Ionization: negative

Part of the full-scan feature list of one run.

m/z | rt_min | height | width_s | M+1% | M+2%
685.483 | 15.41 | 1.2e2 | 4 | - | -
395.264 | 15.44 | 8.8e1 | 10 | - | -
479.378 | 15.54 | 1.5e2 | 13 | - | -
686.490 | 15.58 | 7.0e1 | 3 | - | -
685.488 | 15.60 | 1.4e2 | 14 | - | -
381.285 | 15.66 | 9.8e1 | 7 | - | -
628.447 | 15.66 | 7.4e1 | 8 | 33 | -
685.489 | 15.68 | 1.2e2 | 20 | - | -
627.447 | 15.70 | 1.4e2 | 13 | - | -
117.930 | 15.75 | 1.2e2 | 83 | - | -
451.338 | 15.82 | 8.2e1 | 8 | - | -
355.163 | 15.82 | 7.8e1 | 5 | - | -
409.278 | 15.87 | 1.2e2 | 6 | - | -
959.601 | 15.94 | 1.5e2 | 13 | - | -
465.344 | 15.94 | 7.6e1 | 17 | - | -
960.600 | 15.97 | 8.4e1 | 12 | - | -
453.342 | 15.98 | 1.4e2 | 6 | - | -
199.854 | 15.98 | 1.1e2 | 18 | - | -
685.487 | 16.05 | 1.3e2 | 21 | - | -
395.286 | 16.05 | 7.9e1 | 4 | - | -
409.279 | 16.06 | 1.3e2 | 6 | 38 | -
200.861 | 16.08 | 1.5e2 | 56 | - | -
100.934 | 16.13 | 2.9e2 | 173 | - | -
465.341 | 16.15 | 7.9e1 | 7 | - | -
1119.875 | 16.17 | 7.4e1 | 6 | - | -
481.337 | 16.22 | 2.1e2 | 5 | 35 | -
655.514 | 16.26 | 1.6e2 | 13 | 56 | -
199.857 | 16.26 | 8.7e1 | 3 | - | -
1105.858 | 16.29 | 1.3e2 | 9 | - | -
451.334 | 16.30 | 1.0e2 | 24 | - | -
199.855 | 16.30 | 7.5e1 | 24 | - | -
1119.861 | 16.33 | 9.9e1 | 10 | - | -
627.441 | 16.33 | 9.4e1 | 10 | 49 | -
671.272 | 16.35 | 8.1e1 | 4 | - | -
673.264 | 16.35 | 8.0e1 | 3 | - | -
687.266 | 16.35 | 7.8e1 | 3 | - | -
605.278 | 16.36 | 1.3e3 | 3 | 43 | 14
637.265 | 16.36 | 3.1e2 | 4 | 50 | 25
653.263 | 16.36 | 2.5e2 | 5 | 51 | -
636.260 | 16.36 | 1.3e2 | 4 | - | -
669.255 | 16.37 | 1.2e2 | 3 | - | -
621.270 | 16.37 | 7.6e1 | 5 | - | -
686.507 | 16.38 | 8.1e1 | 12 | - | -
811.529 | 16.38 | 7.0e1 | 5 | - | -
683.508 | 16.40 | 1.4e3 | 12 | 51 | -
953.552 | 16.41 | 7.4e2 | 4 | 52 | 17
881.495 | 16.41 | 1.7e2 | 3 | 44 | -
841.456 | 16.41 | 1.2e2 | 6 | 49 | -
908.549 | 16.41 | 1.1e2 | 4 | - | -
685.510 | 16.42 | 2.7e2 | 10 | - | -
907.553 | 16.42 | 1.6e2 | 3 | 61 | -
841.467 | 16.42 | 1.1e2 | 5 | 53 | -
847.441 | 16.42 | 8.1e1 | 5 | - | -
423.330 | 16.46 | 2.4e2 | 4 | - | -
200.862 | 16.49 | 1.1e2 | 7 | - | -
575.449 | 16.52 | 7.9e1 | 8 | - | -
572.430 | 16.57 | 2.8e3 | 16 | - | -
613.468 | 16.58 | 1.3e2 | 10 | - | -
1121.873 | 16.58 | 8.5e1 | 3 | - | -
573.438 | 16.59 | 1.2e3 | 15 | 25 | 6
451.318 | 16.60 | 2.5e3 | 4 | - | -
452.328 | 16.60 | 9.8e2 | 4 | 23 | -
614.464 | 16.60 | 7.0e1 | 5 | - | -
712.509 | 16.61 | 6.9e1 | 8 | - | -
467.357 | 16.63 | 2.4e2 | 4 | 34 | -
711.504 | 16.64 | 1.2e2 | 10 | - | -
1135.862 | 16.66 | 8.6e1 | 8 | - | -
845.610 | 16.68 | 7.6e1 | 19 | - | -
1108.874 | 16.68 | 7.4e1 | 10 | - | -
980.795 | 16.69 | 7.0e1 | 6 | - | -
669.504 | 16.71 | 7.2e1 | 10 | - | -
697.493 | 16.73 | 7.4e1 | 7 | - | -
903.686 | 16.84 | 1.7e2 | 9 | - | -
685.507 | 16.84 | 8.3e1 | 10 | - | -
466.348 | 16.84 | 6.9e1 | 7 | - | -
684.517 | 16.85 | 1.6e2 | 7 | - | -
981.798 | 16.85 | 6.8e1 | 11 | - | -
901.677 | 16.86 | 6.6e2 | 22 | 67 | -
887.693 | 16.86 | 2.7e2 | 28 | 66 | 24
1121.869 | 16.86 | 1.8e2 | 18 | - | -
671.507 | 16.86 | 9.9e1 | 6 | 41 | 24
1108.869 | 16.86 | 8.3e1 | 6 | - | -
904.690 | 16.86 | 7.7e1 | 12 | - | -
915.679 | 16.88 | 8.2e1 | 3 | - | -
979.786 | 16.89 | 1.4e2 | 19 | - | -
698.518 | 16.89 | 9.9e1 | 7 | - | -
805.626 | 16.89 | 8.0e1 | 38 | - | -
1089.838 | 16.90 | 7.2e1 | 20 | - | -
437.342 | 16.92 | 1.2e3 | 4 | 36 | 8
1122.874 | 16.94 | 9.5e1 | 19 | - | -
599.378 | 16.96 | 7.5e1 | 4 | - | -
999.826 | 16.97 | 7.1e1 | 4 | - | -
112.987 | 16.99 | 1.5e2 | 88 | - | -
1492.005 | 16.99 | 1.4e2 | 4 | 107 | 58
277.221 | 16.99 | 8.1e1 | 6 | - | -
792.500 | 17.00 | 4.7e3 | 4 | 28 | 6
679.406 | 17.00 | 1.1e3 | 4 | 40 | 11
745.491 | 17.00 | 6.0e2 | 4 | 49 | 17
639.378 | 17.00 | 2.7e2 | 3 | 30 | -
808.487 | 17.00 | 2.1e2 | 5 | 60 | 18
